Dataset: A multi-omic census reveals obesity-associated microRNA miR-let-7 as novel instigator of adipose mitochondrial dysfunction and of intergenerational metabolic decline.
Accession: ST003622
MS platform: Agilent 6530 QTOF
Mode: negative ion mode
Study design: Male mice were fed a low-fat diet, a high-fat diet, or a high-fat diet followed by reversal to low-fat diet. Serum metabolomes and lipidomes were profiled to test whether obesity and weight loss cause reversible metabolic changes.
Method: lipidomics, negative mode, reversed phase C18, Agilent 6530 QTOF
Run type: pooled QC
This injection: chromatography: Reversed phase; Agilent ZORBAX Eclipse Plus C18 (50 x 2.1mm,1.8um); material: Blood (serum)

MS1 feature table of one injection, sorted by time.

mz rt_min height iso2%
139.008 12.04 1.2e3 -
650.996 12.04 1.2e3 -
171.098 12.04 1.2e3 -
101.003 12.05 2.3e3 -
449.005 12.06 1.6e3 -
693.009 12.06 1.4e3 -
381.226 12.06 1.2e3 -
888.997 12.06 1.2e3 -
303.000 12.07 1.3e3 -
285.024 12.07 1.1e3 -
389.030 12.08 2.4e3 -
464.135 12.08 1.5e3 -
146.971 12.08 1.2e3 -
538.025 12.08 1.2e3 -
363.249 12.08 1.1e3 -
930.987 12.09 1.3e3 -
319.233 12.09 1.1e3 -
221.003 12.09 1.3e3 -
195.082 12.09 1.1e3 -
447.028 12.10 2.6e3 -
301.008 12.10 1.6e3 -
239.000 12.10 1.4e3 -
373.202 12.10 1.2e3 -
274.962 12.10 1.2e3 -
271.087 12.10 1.1e3 -
859.016 12.10 1.1e3 -
551.216 12.11 1.7e3 -
297.083 12.11 1.6e3 -
142.116 12.11 1.4e3 -
827.015 12.11 1.2e3 -
382.130 12.11 1.1e3 -
440.997 12.12 2.2e3 -
198.976 12.12 2.2e3 -
523.000 12.12 1.9e3 -
325.182 12.12 1.4e3 -
181.069 12.12 1.3e3 -
202.031 12.12 1.3e3 -
422.988 12.12 1.2e3 -
139.005 12.12 1.1e3 -
159.076 12.13 2.6e3 -
212.098 12.13 1.1e3 -
1031.001 12.13 1.1e3 -
288.009 12.13 3.0e3 -
423.132 12.13 1.5e3 -
226.981 12.13 1.2e3 -
227.200 12.13 1.2e3 -
225.022 12.14 2.2e3 -
449.012 12.14 1.5e3 -
663.034 12.15 1.7e3 -
217.121 12.16 2.2e3 -
309.169 12.16 1.7e3 -
611.012 12.16 1.7e3 -
469.277 12.16 1.3e3 -
100.998 12.17 1.9e3 -
382.132 12.17 1.5e3 -
888.997 12.18 1.2e3 -
203.100 12.18 1.1e3 -
449.005 12.18 1.7e3 -
139.008 12.18 1.3e3 -
421.161 12.18 1.1e3 -
483.133 12.18 1.1e3 -
182.988 12.19 1.3e3 -
529.019 12.20 2.1e3 -
282.251 12.21 1.7e3 -
1125.036 12.21 1.1e3 -
581.391 12.21 1.1e3 -
219.007 12.22 1.5e3 -
202.029 12.22 1.3e3 -
895.008 12.22 1.3e3 -
383.012 12.22 1.1e3 -
813.010 12.23 1.6e3 -
192.958 12.23 1.2e3 -
226.982 12.24 1.5e3 -
717.039 12.24 1.5e3 -
299.148 12.24 1.4e3 -
142.114 12.24 1.4e3 -
217.121 12.25 2.0e3 -
155.028 12.25 1.7e3 -
203.029 12.25 1.6e3 -
875.011 12.25 1.1e3 -
101.017 12.26 1.7e3 -
704.009 12.26 1.2e3 -
139.009 12.26 1.2e3 -
422.993 12.27 1.3e3 -
1062.008 12.28 1.1e3 -
174.002 12.28 1.5e3 -
238.996 12.28 1.3e3 -
745.020 12.29 1.5e3 -
271.085 12.29 1.5e3 -
102.933 12.29 1.2e3 -
225.995 12.30 2.0e3 -
611.009 12.30 1.6e3 -
340.123 12.30 1.1e3 -
253.031 12.31 2.2e3 -
551.219 12.31 1.8e3 -
376.102 12.31 1.3e3 -
382.135 12.31 1.2e3 -
171.101 12.31 1.1e3 -
469.200 12.32 2.4e3 -
629.019 12.32 1.5e3 -
269.240 12.32 1.2e3 -
299.142 12.33 1.4e3 -
949.007 12.33 1.4e3 -
827.009 12.33 1.3e3 -
718.017 12.33 1.2e3 -
1119.019 12.33 1.1e3 -
642.994 12.34 1.8e3 -
233.031 12.34 1.6e3 -
146.968 12.34 1.2e3 -
381.229 12.34 1.1e3 -
198.974 12.35 1.9e3 -
139.005 12.35 1.6e3 -
311.168 12.35 1.6e3 -
693.006 12.36 1.6e3 -
271.086 12.36 1.4e3 -
489.290 12.36 1.2e3 -
195.085 12.36 1.1e3 -
308.001 12.37 1.7e3 -
813.010 12.37 1.7e3 -
179.058 12.38 1.6e3 -
423.127 12.38 1.3e3 -
382.130 12.38 1.3e3 -
155.000 12.38 2.8e3 -
711.014 12.38 1.1e3 -
581.037 12.39 2.0e3 -
198.977 12.39 2.0e3 -
449.011 12.39 1.7e3 -
921.026 12.39 1.2e3 -
142.116 12.40 1.4e3 -
303.000 12.40 1.3e3 -
775.010 12.40 1.1e3 -
225.021 12.41 2.2e3 -
337.230 12.41 1.3e3 -
745.029 12.42 1.4e3 -
478.992 12.42 1.3e3 -
799.034 12.42 1.2e3 -
202.031 12.42 1.1e3 -
376.098 12.43 1.4e3 -
423.133 12.43 1.2e3 -
401.125 12.43 1.1e3 -
217.122 12.44 2.0e3 -
301.010 12.44 1.6e3 -
469.203 12.45 2.4e3 -
358.996 12.45 2.3e3 -
225.023 12.45 2.1e3 -
483.138 12.45 1.1e3 -
930.985 12.46 1.3e3 -
309.176 12.47 1.4e3 -
423.125 12.47 1.3e3 -
401.134 12.47 1.3e3 -
367.026 12.47 1.3e3 -
195.080 12.47 1.1e3 -
155.028 12.48 1.8e3 -
253.034 12.48 1.8e3 -
711.019 12.48 1.4e3 -
353.207 12.48 1.3e3 -
269.242 12.48 1.1e3 -
1125.036 12.48 1.1e3 -
365.027 12.49 2.7e3 -
101.000 12.49 2.5e3 -
233.030 12.49 1.5e3 -
99.006 12.49 1.2e3 -
656.886 12.49 1.2e3 -
198.974 12.50 1.8e3 -
101.018 12.50 1.7e3 -
225.997 12.50 1.3e3 -
529.009 12.51 2.0e3 -
169.061 12.51 1.2e3 -
340.122 12.51 1.1e3 -
440.999 12.52 1.9e3 -
221.001 12.52 1.6e3 -
581.032 12.52 1.6e3 -
463.183 12.52 1.2e3 -
620.025 12.52 1.1e3 -
359.185 12.52 1.1e3 -
478.988 12.52 1.5e3 -
445.987 12.52 1.2e3 -
1080.982 12.52 1.1e3 -
724.997 12.53 1.6e3 -
181.067 12.53 1.3e3 -
301.008 12.54 1.4e3 -
241.092 12.54 1.1e3 -
522.996 12.55 1.5e3 -
139.005 12.55 1.3e3 -
421.155 12.55 1.2e3 -
238.998 12.56 1.4e3 -
219.007 12.56 1.4e3 -
226.979 12.56 1.3e3 -
547.017 12.56 1.3e3 -
217.163 12.56 1.2e3 -
203.030 12.57 1.7e3 -
179.058 12.57 1.4e3 -
376.100 12.57 1.3e3 -
374.999 12.57 1.2e3 -
1003.025 12.57 1.1e3 -
551.217 12.57 2.2e3 -
447.021 12.58 2.9e3 -
611.005 12.58 2.0e3 -
531.007 12.58 1.7e3 -
146.970 12.58 1.5e3 -
227.201 12.58 1.2e3 -
483.137 12.58 1.2e3 -
627.210 12.58 1.1e3 -
217.122 12.59 1.9e3 -
253.031 12.59 1.9e3 -
226.983 12.59 1.2e3 -
233.031 12.59 1.2e3 -
270.089 12.59 1.2e3 -
363.245 12.59 1.1e3 -
374.994 12.60 1.9e3 -
687.002 12.60 1.8e3 -
311.167 12.61 1.6e3 -
449.013 12.61 1.4e3 -
299.142 12.61 1.3e3 -
373.201 12.61 1.2e3 -
192.958 12.61 1.1e3 -
739.010 12.61 1.1e3 -
456.024 12.61 1.1e3 -
469.207 12.62 2.4e3 -
319.229 12.62 1.7e3 -
139.008 12.62 1.3e3 -
240.979 12.62 2.2e3 -
221.001 12.62 1.4e3 -
560.991 12.62 1.4e3 -
353.204 12.62 1.4e3 -
859.010 12.62 1.2e3 -
874.027 12.63 1.3e3 -
612.313 12.64 1.6e3 -
421.161 12.65 1.1e3 -
155.000 12.66 2.8e3 -
520.963 12.66 2.3e3 -
142.115 12.66 1.3e3 -
101.017 12.67 1.9e3 -
203.032 12.67 1.8e3 -
895.013 12.67 1.3e3 -
440.995 12.69 1.9e3 -
814.992 12.69 1.3e3 -
799.027 12.69 1.3e3 -
270.090 12.69 1.2e3 -
376.098 12.70 1.1e3 -
219.004 12.70 1.1e3 -
221.000 12.71 1.5e3 -
337.233 12.71 1.3e3 -
693.008 12.72 1.8e3 -
447.018 12.73 2.8e3 -
613.008 12.74 2.0e3 -
179.061 12.74 1.3e3 -
200.973 12.74 1.2e3 -
384.174 12.74 1.2e3 -
161.044 12.74 1.1e3 -
522.999 12.75 1.9e3 -
777.014 12.75 1.6e3 -
687.007 12.75 1.5e3 -
489.296 12.75 1.2e3 -
302.999 12.76 1.3e3 -
203.100 12.76 1.2e3 -
486.988 12.76 1.2e3 -
799.036 12.76 1.2e3 -
212.098 12.76 1.1e3 -
209.004 12.76 1.7e3 -
356.965 12.76 1.6e3 -
301.010 12.76 1.4e3 -
895.003 12.76 1.1e3 -
283.031 12.78 3.0e3 -
610.999 12.78 2.2e3 -
197.962 12.78 1.4e3 -
382.133 12.78 1.4e3 -
997.012 12.78 1.3e3 -
359.185 12.78 1.2e3 -
415.305 12.78 1.1e3 -
693.013 12.79 1.6e3 -
947.017 12.79 1.2e3 -
301.007 12.80 1.6e3 -
531.012 12.80 1.3e3 -
219.007 12.80 1.2e3 -
381.165 12.80 1.2e3 -
663.037 12.81 1.8e3 -
101.018 12.82 1.8e3 -
629.016 12.82 1.3e3 -
531.467 12.83 1.7e3 -
212.099 12.84 1.2e3 -
702.027 12.84 1.1e3 -
609.998 12.84 1.1e3 -
100.998 12.85 2.3e3 -
374.995 12.85 1.9e3 -
146.968 12.85 1.7e3 -
169.060 12.85 1.2e3 -
376.101 12.85 1.2e3 -
529.015 12.86 2.0e3 -
155.029 12.86 1.6e3 -
238.999 12.86 1.4e3 -
261.134 12.86 1.2e3 -
274.961 12.86 1.1e3 -
225.025 12.87 2.1e3 -
382.133 12.87 1.3e3 -
301.004 12.87 1.2e3 -
776.613 12.87 1.2e3 -
253.030 12.88 2.1e3 -
325.182 12.88 1.5e3 -
337.231 12.88 1.4e3 -
793.011 12.88 1.4e3 -
358.998 12.89 1.9e3 -
181.061 12.89 1.1e3 -
233.029 12.90 1.4e3 -
997.007 12.90 1.3e3 -
1125.044 12.90 1.3e3 -
520.908 12.90 1.1e3 -
270.091 12.90 1.1e3 -
449.014 12.91 1.3e3 -
609.992 12.91 1.1e3 -
977.006 12.91 1.1e3 -
447.014 12.92 3.1e3 -
775.009 12.92 1.5e3 -
531.010 12.92 1.5e3 -
179.058 12.92 1.4e3 -
170.008 12.92 1.4e3 -
529.010 12.93 2.0e3 -
101.017 12.93 1.6e3 -
134.048 12.93 1.4e3 -
478.990 12.93 1.4e3 -
808.981 12.93 1.1e3 -
181.067 12.94 1.4e3 -
693.003 12.95 2.0e3 -
102.934 12.95 1.3e3 -
219.005 12.95 1.2e3 -
101.003 12.95 2.4e3 -
650.993 12.95 1.2e3 -
179.063 12.95 1.2e3 -
241.095 12.96 1.2e3 -
283.035 12.97 2.7e3 -
551.220 12.98 2.0e3 -
217.121 12.98 1.9e3 -
663.037 12.98 1.7e3 -
687.007 12.98 1.6e3 -
221.000 12.98 1.4e3 -
472.005 12.99 2.4e3 -
382.137 12.99 1.2e3 -
739.014 12.99 1.1e3 -
1003.027 12.99 1.1e3 -
693.011 13.00 1.5e3 -
241.092 13.00 1.3e3 -
289.027 13.00 1.1e3 -
375.177 13.01 1.8e3 -
421.159 13.01 1.3e3 -
142.116 13.01 1.2e3 -
827.021 13.01 1.1e3 -
695.016 13.02 1.4e3 -
383.009 13.02 1.1e3 -
227.200 13.02 1.1e3 -
422.130 13.03 2.0e3 -
319.229 13.03 1.3e3 -
373.200 13.03 1.3e3 -
489.294 13.03 1.1e3 -
159.076 13.04 2.6e3 -
766.982 13.04 2.0e3 -
271.086 13.04 1.7e3 -
958.979 13.04 1.5e3 -
422.992 13.04 1.4e3 -
367.030 13.04 1.3e3 -
181.070 13.04 1.2e3 -
423.126 13.05 1.3e3 -
146.970 13.05 1.1e3 -
930.988 13.05 1.5e3 -
198.975 13.06 2.5e3 -
307.999 13.06 1.9e3 -
301.009 13.06 1.5e3 -
274.961 13.06 1.3e3 -
212.101 13.07 1.4e3 -
170.006 13.07 1.1e3 -
531.016 13.08 1.3e3 -
221.002 13.08 1.2e3 -
547.019 13.09 1.2e3 -
238.995 13.10 1.3e3 -
101.000 13.10 2.5e3 -
309.175 13.10 1.4e3 -
261.134 13.10 1.1e3 -
195.085 13.11 1.1e3 -
155.027 13.12 1.6e3 -
374.992 13.12 1.5e3 -
520.906 13.12 1.5e3 -
382.132 13.12 1.4e3 -
270.089 13.12 1.2e3 -
202.033 13.12 1.2e3 -
889.000 13.12 1.1e3 -
155.000 13.13 2.6e3 -
376.097 13.13 1.2e3 -
384.175 13.13 1.2e3 -
339.196 13.13 1.2e3 -
745.028 13.14 1.6e3 -
139.006 13.14 1.4e3 -
219.003 13.14 1.2e3 -
463.184 13.14 1.2e3 -
181.065 13.15 1.3e3 -
594.977 13.15 1.2e3 -
793.014 13.16 1.3e3 -
449.019 13.16 1.3e3 -
657.015 13.16 1.1e3 -
244.985 13.17 1.2e3 -
401.128 13.17 1.2e3 -
170.006 13.17 1.1e3 -
